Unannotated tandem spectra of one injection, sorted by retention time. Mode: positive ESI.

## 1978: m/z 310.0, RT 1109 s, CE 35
dominant (>60%): [245.9; 267.8; 281.9]
major (25-60%): [243.9]
minor (5-25%): [201.9; 203.9; 244.9; 246.9; 281.0; 282.9]

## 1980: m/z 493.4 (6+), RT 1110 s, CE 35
dominant (>60%): [539.1; 539.3; 542.6; 562.4; 567.6]
major (25-60%): [553.4; 562.1; 568.9; 569.2; 569.4]

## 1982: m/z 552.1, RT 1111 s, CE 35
dominant (>60%): [334.0; 423.0]
minor (5-25%): [231.0; 305.9; 324.1; 334.9; 423.9; 534.0]
trace (<5%): [317.0; 532.9]

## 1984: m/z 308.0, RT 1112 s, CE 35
dominant (>60%): [244.0; 279.9]
major (25-60%): [201.9; 265.9]
minor (5-25%): [175.0; 208.0; 209.0; 245.0; 280.8; 281.0]

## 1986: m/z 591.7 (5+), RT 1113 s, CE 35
dominant (>60%): [574.3; 678.2]
major (25-60%): [548.8; 553.3; 553.5; 579.3; 682.6; 685.7; 686.0; 737.5]

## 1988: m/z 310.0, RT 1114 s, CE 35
dominant (>60%): [246.0; 267.9; 281.9]
major (25-60%): [244.0]
minor (5-25%): [201.9; 203.9; 245.0; 246.9; 280.9; 282.9]

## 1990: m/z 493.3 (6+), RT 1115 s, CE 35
dominant (>60%): [539.1; 542.7; 567.5; 569.2]
major (25-60%): [546.3; 553.3; 553.8; 562.3; 568.9; 571.1]

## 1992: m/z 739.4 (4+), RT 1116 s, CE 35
dominant (>60%): [903.5; 903.8; 904.3]
major (25-60%): [685.8; 864.1; 898.1; 1016.4]
minor (5-25%): [677.9; 685.6; 863.7]

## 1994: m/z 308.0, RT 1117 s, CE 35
dominant (>60%): [244.0; 265.9; 279.9]
major (25-60%): [201.9; 245.0]
minor (5-25%): [174.9; 208.0; 209.0; 266.9; 280.9]

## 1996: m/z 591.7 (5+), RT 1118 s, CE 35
dominant (>60%): [574.3; 574.6; 677.9; 678.3]
major (25-60%): [553.3; 553.5; 673.9; 685.8; 737.5; 737.9]

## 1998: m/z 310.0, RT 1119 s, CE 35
dominant (>60%): [245.9; 267.9; 281.9]
major (25-60%): [244.0]
minor (5-25%): [201.9; 203.9; 245.0; 246.9; 280.9; 282.9]

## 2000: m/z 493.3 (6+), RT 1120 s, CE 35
dominant (>60%): [542.7; 542.9; 562.3; 567.5; 569.1]
major (25-60%): [229.0; 539.1; 539.3; 565.5; 571.2]

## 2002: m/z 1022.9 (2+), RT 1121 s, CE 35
dominant (>60%): [758.1; 758.5; 824.0; 824.6; 890.2; 890.5; 956.3]
major (25-60%): [611.1; 692.1; 825.0]

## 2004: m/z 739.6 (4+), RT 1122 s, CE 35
dominant (>60%): [903.4; 903.6; 904.0]
major (25-60%): [678.0; 678.3; 685.6; 686.1; 898.2; 904.6; 909.6]

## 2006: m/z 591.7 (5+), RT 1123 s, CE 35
dominant (>60%): [574.3; 677.9; 678.2; 678.5]
major (25-60%): [548.9; 553.6; 574.0; 578.9; 685.8; 686.1]

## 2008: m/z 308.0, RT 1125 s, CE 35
dominant (>60%): [243.9; 279.9]
major (25-60%): [201.9; 265.8]
minor (5-25%): [174.9; 208.0; 208.9; 245.0; 266.8; 280.9]

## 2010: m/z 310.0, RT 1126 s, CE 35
dominant (>60%): [267.9; 281.9]
major (25-60%): [203.9; 243.9; 246.0]
minor (5-25%): [201.9; 245.0; 247.0; 281.0; 282.9]

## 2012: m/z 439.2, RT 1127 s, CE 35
dominant (>60%): [260.0; 348.9; 422.1]
minor (5-25%): [242.1; 324.8; 349.9; 419.8; 420.1; 421.0; 421.4]

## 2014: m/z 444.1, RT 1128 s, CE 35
dominant (>60%): [282.0]
major (25-60%): [350.7]
minor (5-25%): [283.0; 347.0; 347.2; 351.1; 363.0; 423.1; 425.2; 426.1]

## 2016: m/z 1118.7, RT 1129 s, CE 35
dominant (>60%): [891.9; 1031.1; 1050.4; 1079.1; 1097.8; 1101.1; 1101.3; 1101.5]
major (25-60%): [609.1; 986.4]

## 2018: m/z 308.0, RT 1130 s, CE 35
dominant (>60%): [243.9; 265.8; 280.0]
major (25-60%): [201.9; 244.9]
minor (5-25%): [174.9; 208.0; 209.1; 266.9; 281.0]

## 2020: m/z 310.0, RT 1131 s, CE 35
dominant (>60%): [246.0; 267.9; 281.9]
major (25-60%): [244.0; 245.0]
minor (5-25%): [203.9; 246.9; 247.1; 280.9; 282.9]

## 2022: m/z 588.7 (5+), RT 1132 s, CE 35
dominant (>60%): [549.4; 570.0; 570.3; 570.6; 669.8; 673.7; 674.0; 674.2; 678.6; 681.8]

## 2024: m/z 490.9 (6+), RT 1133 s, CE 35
dominant (>60%): [535.7; 536.1; 539.5; 539.8; 559.1; 564.3; 564.6; 565.9; 568.0]
major (25-60%): [567.8]

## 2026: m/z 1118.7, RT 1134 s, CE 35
dominant (>60%): [1101.1; 1101.3]
major (25-60%): [980.3; 981.0; 981.7; 994.2; 1038.3; 1039.2; 1073.8; 1101.7]

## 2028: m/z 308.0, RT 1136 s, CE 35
dominant (>60%): [243.9; 265.8; 279.9]
major (25-60%): [201.8]
minor (5-25%): [174.9; 208.0; 208.9; 244.9; 266.8; 281.0]

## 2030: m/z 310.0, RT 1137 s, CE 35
dominant (>60%): [246.0; 267.9; 281.9]
major (25-60%): [244.0]
minor (5-25%): [176.8; 201.9; 203.9; 245.0; 246.9; 282.9]

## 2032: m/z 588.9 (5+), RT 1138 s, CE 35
dominant (>60%): [570.1; 674.1]
major (25-60%): [545.5; 545.8; 549.6; 570.5; 570.8; 578.0; 678.5; 732.4]

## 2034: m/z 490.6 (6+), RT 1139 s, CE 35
dominant (>60%): [536.2; 539.5; 559.1; 564.4]
major (25-60%): [478.1; 539.2; 549.2; 565.8; 566.1; 567.6]

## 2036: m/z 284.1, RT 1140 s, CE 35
dominant (>60%): [184.9; 239.9]
major (25-60%): [234.0; 242.0; 266.9]
minor (5-25%): [168.0; 201.4; 232.9; 233.6; 265.1]

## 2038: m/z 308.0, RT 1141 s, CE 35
dominant (>60%): [244.0; 279.9]
major (25-60%): [201.9; 265.8]
minor (5-25%): [174.9; 208.0; 208.9; 245.0; 266.9; 280.9]

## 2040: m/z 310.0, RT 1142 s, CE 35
dominant (>60%): [246.0; 267.8; 281.9]
major (25-60%): [203.9; 244.0]
minor (5-25%): [201.9; 245.0; 246.9; 280.9; 282.9]

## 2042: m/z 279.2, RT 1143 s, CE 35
dominant (>60%): [262.0]
major (25-60%): [230.5]
minor (5-25%): [99.9; 182.0; 231.0; 231.5; 261.0; 263.0]
trace (<5%): [232.0]

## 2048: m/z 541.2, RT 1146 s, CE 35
dominant (>60%): [282.0]
minor (5-25%): [409.5; 410.0; 410.5; 411.0; 491.1; 509.8]
trace (<5%): [408.9; 491.5; 509.5]

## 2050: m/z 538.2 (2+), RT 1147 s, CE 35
dominant (>60%): [408.4]
major (25-60%): [408.9]
minor (5-25%): [279.1; 409.5]

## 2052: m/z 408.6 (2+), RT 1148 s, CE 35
dominant (>60%): [279.0]
minor (5-25%): [279.5; 279.9]

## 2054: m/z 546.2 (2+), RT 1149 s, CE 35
dominant (>60%): [416.4]
minor (5-25%): [287.0; 415.5]

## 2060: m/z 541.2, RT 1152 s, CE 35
dominant (>60%): [282.0]
minor (5-25%): [409.4; 410.0; 410.4; 410.9]

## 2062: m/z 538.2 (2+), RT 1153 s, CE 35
dominant (>60%): [408.4]
minor (5-25%): [279.0]

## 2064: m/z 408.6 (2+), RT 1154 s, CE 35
dominant (>60%): [279.1]
trace (<5%): [280.0]

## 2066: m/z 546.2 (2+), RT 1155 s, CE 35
dominant (>60%): [416.4]
minor (5-25%): [286.9; 415.5; 416.9]

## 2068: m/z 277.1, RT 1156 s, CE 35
dominant (>60%): [259.9]
minor (5-25%): [162.8; 261.0]

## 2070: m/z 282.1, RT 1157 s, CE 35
dominant (>60%): [185.0]
major (25-60%): [200.4; 201.0; 231.8; 232.0; 232.4; 233.1; 233.3; 260.8; 264.8]

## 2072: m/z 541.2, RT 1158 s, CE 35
dominant (>60%): [282.0]
minor (5-25%): [409.5; 409.9; 410.4]

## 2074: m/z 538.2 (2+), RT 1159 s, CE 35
dominant (>60%): [408.5]
minor (5-25%): [279.1]

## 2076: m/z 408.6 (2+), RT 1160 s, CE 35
dominant (>60%): [279.1]
minor (5-25%): [279.5; 280.0]

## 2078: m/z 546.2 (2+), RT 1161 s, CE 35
dominant (>60%): [416.4]
major (25-60%): [416.9]
minor (5-25%): [286.9; 415.3; 417.4]

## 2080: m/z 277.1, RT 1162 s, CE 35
dominant (>60%): [260.0]
minor (5-25%): [162.9; 260.9]

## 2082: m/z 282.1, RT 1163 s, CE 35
dominant (>60%): [184.9; 232.5]
major (25-60%): [183.2; 185.0; 200.4; 235.0]
minor (5-25%): [185.8; 210.9; 261.2; 263.8]

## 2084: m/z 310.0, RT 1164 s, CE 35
dominant (>60%): [246.0; 267.8; 281.9]
major (25-60%): [243.9; 245.0]
minor (5-25%): [204.0; 247.0; 260.0; 280.9; 282.9]

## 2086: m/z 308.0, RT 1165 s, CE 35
dominant (>60%): [244.0; 265.9; 279.9]
major (25-60%): [201.8; 245.0]
minor (5-25%): [174.9; 207.9; 209.0; 280.9; 288.9]

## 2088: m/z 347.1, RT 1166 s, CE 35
dominant (>60%): [185.0]
minor (5-25%): [185.9]

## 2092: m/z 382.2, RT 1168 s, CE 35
dominant (>60%): [220.0]
minor (5-25%): [312.9; 313.9]

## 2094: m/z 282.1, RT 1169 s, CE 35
dominant (>60%): [201.0; 232.5; 233.0; 246.0; 247.1; 263.9; 264.9]
major (25-60%): [200.5; 234.1; 239.9]

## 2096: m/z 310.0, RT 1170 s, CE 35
dominant (>60%): [246.0; 267.9; 281.9]
major (25-60%): [203.9; 244.0]
minor (5-25%): [201.9; 245.0; 246.9; 280.9; 282.9]

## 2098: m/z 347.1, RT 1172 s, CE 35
dominant (>60%): [185.0]
minor (5-25%): [186.0]

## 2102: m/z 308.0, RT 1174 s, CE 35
dominant (>60%): [243.9; 265.9; 279.9]
major (25-60%): [201.9]
minor (5-25%): [175.0; 208.0; 209.0; 245.0; 280.9]
trace (<5%): [266.9]

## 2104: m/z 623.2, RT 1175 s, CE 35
dominant (>60%): [534.0]
minor (5-25%): [399.0; 430.9; 433.1; 445.0; 446.0; 516.0; 535.0; 605.1; 606.0]

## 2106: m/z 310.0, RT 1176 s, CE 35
dominant (>60%): [245.9; 267.8; 281.9]
major (25-60%): [243.9]
minor (5-25%): [203.8; 204.0; 244.9; 246.9; 280.9; 283.0]

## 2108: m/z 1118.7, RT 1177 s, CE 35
dominant (>60%): [1101.4]
major (25-60%): [786.7; 1101.1]
minor (5-25%): [681.0; 720.5; 787.4; 969.6; 985.2; 1062.3; 1100.8]

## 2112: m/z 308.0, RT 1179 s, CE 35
dominant (>60%): [244.0; 265.9; 279.9]
major (25-60%): [201.9; 245.0]
minor (5-25%): [174.9; 208.0; 209.0; 266.8; 280.9]

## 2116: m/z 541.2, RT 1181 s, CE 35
dominant (>60%): [282.0]
minor (5-25%): [409.5; 410.0; 410.4; 411.0; 491.1; 525.5]
trace (<5%): [491.4]

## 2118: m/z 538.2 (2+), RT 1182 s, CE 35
dominant (>60%): [408.4]
minor (5-25%): [279.1]

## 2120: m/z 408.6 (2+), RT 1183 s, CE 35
dominant (>60%): [279.0]
minor (5-25%): [279.5; 280.0]

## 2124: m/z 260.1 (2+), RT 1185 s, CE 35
dominant (>60%): [98.0]
major (25-60%): [242.0]
minor (5-25%): [98.9; 243.1]

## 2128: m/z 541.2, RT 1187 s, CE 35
dominant (>60%): [282.0]
minor (5-25%): [408.8; 409.4; 409.9; 410.4; 410.9]

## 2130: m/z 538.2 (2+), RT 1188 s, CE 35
dominant (>60%): [408.4]
minor (5-25%): [279.1]

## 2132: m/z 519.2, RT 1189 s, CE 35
dominant (>60%): [260.0]
major (25-60%): [388.0; 421.5; 422.0; 503.1]
minor (5-25%): [281.0; 388.9; 389.9; 421.0; 474.1]

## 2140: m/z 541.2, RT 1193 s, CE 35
dominant (>60%): [282.0]
minor (5-25%): [409.4; 410.0; 410.4; 410.9]
trace (<5%): [408.9]

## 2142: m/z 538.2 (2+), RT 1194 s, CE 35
dominant (>60%): [408.5]
minor (5-25%): [279.1]

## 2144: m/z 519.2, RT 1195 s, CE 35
dominant (>60%): [260.0; 421.5; 421.8]
major (25-60%): [388.5; 421.2]
minor (5-25%): [389.9; 476.0; 480.8; 502.0; 503.1]

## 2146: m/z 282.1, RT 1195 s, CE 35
dominant (>60%): [184.9; 232.1; 232.4]
major (25-60%): [181.9; 200.4; 272.1]
minor (5-25%): [86.0; 184.6; 236.9; 266.7]

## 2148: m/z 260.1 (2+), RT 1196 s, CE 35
dominant (>60%): [97.9]
major (25-60%): [242.0]
minor (5-25%): [99.0; 243.0]

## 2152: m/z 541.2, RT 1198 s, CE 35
dominant (>60%): [282.0]
minor (5-25%): [409.1; 409.4; 410.0; 410.4; 411.0]

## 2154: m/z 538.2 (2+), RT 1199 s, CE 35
dominant (>60%): [408.4]
minor (5-25%): [279.1]

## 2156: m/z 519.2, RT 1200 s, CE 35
dominant (>60%): [508.7]
major (25-60%): [260.0; 277.0; 421.6; 499.9; 500.2; 503.0; 504.6; 509.3; 509.8]

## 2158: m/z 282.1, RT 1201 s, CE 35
dominant (>60%): [185.1; 232.5]
major (25-60%): [222.9; 232.1; 233.0; 234.1]
minor (5-25%): [200.6; 200.8; 231.4; 249.5]

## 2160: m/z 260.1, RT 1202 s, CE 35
dominant (>60%): [98.0]
major (25-60%): [242.0]
minor (5-25%): [98.9]
trace (<5%): [243.0]

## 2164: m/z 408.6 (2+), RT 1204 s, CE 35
dominant (>60%): [279.0]
major (25-60%): [279.5]
minor (5-25%): [280.0]

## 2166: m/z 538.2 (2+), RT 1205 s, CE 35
dominant (>60%): [408.4]
minor (5-25%): [279.0]

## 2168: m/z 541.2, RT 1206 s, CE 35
dominant (>60%): [282.0]
minor (5-25%): [408.9; 409.5; 409.9; 410.4; 411.1; 491.2; 491.5]
trace (<5%): [509.4; 509.8]

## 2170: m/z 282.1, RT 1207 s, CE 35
dominant (>60%): [232.4]
major (25-60%): [184.9; 200.6; 230.5; 234.1; 244.1]
minor (5-25%): [199.6; 200.9; 212.1; 217.4]

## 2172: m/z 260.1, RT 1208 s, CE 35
dominant (>60%): [97.9]
major (25-60%): [242.0]
trace (<5%): [98.9; 243.1]

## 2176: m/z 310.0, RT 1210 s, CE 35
dominant (>60%): [246.0; 282.0]
major (25-60%): [267.9]
minor (5-25%): [201.9; 203.9; 244.0; 245.0; 247.0; 281.0; 282.9]

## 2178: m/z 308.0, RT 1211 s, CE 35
dominant (>60%): [243.9; 280.0]
major (25-60%): [201.9; 245.0; 265.8]
minor (5-25%): [174.9; 208.0; 208.9; 266.7; 281.0]

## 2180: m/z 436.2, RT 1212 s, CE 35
dominant (>60%): [417.9]
major (25-60%): [322.0]
trace (<5%): [289.1]

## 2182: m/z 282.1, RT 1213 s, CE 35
dominant (>60%): [185.0; 200.5; 232.5; 239.9; 241.9; 246.0; 263.0; 264.8; 270.7; 271.6]

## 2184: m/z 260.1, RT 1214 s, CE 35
dominant (>60%): [97.9]
major (25-60%): [242.0]
minor (5-25%): [98.9; 243.1]

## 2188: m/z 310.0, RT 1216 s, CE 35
dominant (>60%): [281.9]
major (25-60%): [243.9; 246.0; 267.9]
minor (5-25%): [201.9; 203.9; 245.0; 247.0; 280.9; 282.9]

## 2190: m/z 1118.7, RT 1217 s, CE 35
dominant (>60%): [1101.3; 1101.5]
major (25-60%): [571.1; 1069.9; 1079.2]
minor (5-25%): [813.0; 815.4; 1081.1; 1098.5; 1099.5]

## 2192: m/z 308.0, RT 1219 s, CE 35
dominant (>60%): [243.9; 279.9]
major (25-60%): [201.9; 265.8]
minor (5-25%): [174.9; 208.0; 209.0; 245.0; 266.8; 280.9]

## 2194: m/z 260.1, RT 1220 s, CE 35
dominant (>60%): [97.9]
major (25-60%): [242.1]
minor (5-25%): [243.0]
trace (<5%): [98.9]

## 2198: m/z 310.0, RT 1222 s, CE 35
dominant (>60%): [245.9; 267.8; 281.9]
major (25-60%): [244.0]
minor (5-25%): [201.9; 203.9; 244.9; 247.0; 280.9; 282.9]

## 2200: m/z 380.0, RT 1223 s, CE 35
dominant (>60%): [311.9]
major (25-60%): [310.9]
minor (5-25%): [309.8; 312.8]

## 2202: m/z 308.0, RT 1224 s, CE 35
dominant (>60%): [244.0; 265.9; 279.9]
major (25-60%): [201.9; 245.0]
minor (5-25%): [174.8; 207.9; 209.0; 266.8; 280.8]

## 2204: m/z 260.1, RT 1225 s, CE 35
dominant (>60%): [97.9]
major (25-60%): [242.0]
minor (5-25%): [98.9; 243.0]

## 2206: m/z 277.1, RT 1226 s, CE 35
dominant (>60%): [98.0; 260.0]
minor (5-25%): [236.9]

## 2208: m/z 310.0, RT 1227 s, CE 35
dominant (>60%): [245.9; 281.9]
major (25-60%): [243.9; 267.8]
minor (5-25%): [201.8; 203.9; 244.9; 246.9; 281.0; 282.9]

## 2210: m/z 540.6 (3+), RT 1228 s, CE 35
dominant (>60%): [736.3; 736.8]
major (25-60%): [737.2]
minor (5-25%): [491.1; 491.5; 497.6; 509.5; 509.9; 525.6; 737.8]

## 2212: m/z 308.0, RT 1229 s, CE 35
dominant (>60%): [244.0; 265.9; 279.9]
major (25-60%): [201.9; 245.0]
minor (5-25%): [174.9; 208.0; 209.0; 266.9; 280.9]

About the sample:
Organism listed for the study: Lotus japonicus
Mass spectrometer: LTQ-FT (Thermo Fisher Scientific)
Sample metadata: organism: Lotus japonicus; ecotype: B-129; tissue: leaf
Data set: Metabolic profiling of flavonoids in Lotus japonicus
Accession: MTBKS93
